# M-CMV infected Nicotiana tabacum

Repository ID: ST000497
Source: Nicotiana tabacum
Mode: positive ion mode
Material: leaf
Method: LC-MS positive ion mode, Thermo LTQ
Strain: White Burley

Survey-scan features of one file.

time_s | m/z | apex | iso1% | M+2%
375 | 773.8 | 2.9e5 | 46 | 17
375 | 768.4 | 5.8e5 | 53 | 16
375 | 764.5 | 9.1e4 | 53 | 17
375 | 742.4 | 5.8e4 | 51 | 19
376 | 700.6 | 2.6e5 | - | -
377 | 780.7 | 1.3e5 | 50 | 15
377 | 840.4 | 8.8e4 | 47 | 25
378 | 882.1 | 5.4e4 | 38 | -
379 | 198.9 | 7.6e4 | - | -
380 | 205.1 | 6.4e4 | - | -
381 | 204.2 | 5.8e4 | - | -
382 | 181.9 | 9.3e4 | - | -
382 | 304.1 | 8.1e4 | 21 | -
384 | 96.8 | 9.9e5 | - | -
384 | 195.9 | 2.1e5 | 21 | -
385 | 198.1 | 6.5e4 | - | -
386 | 180.1 | 7.0e4 | - | -
387 | 96.1 | 2.3e5 | - | -
388 | 95.7 | 7.2e4 | - | -
392 | 195.2 | 5.5e4 | - | -
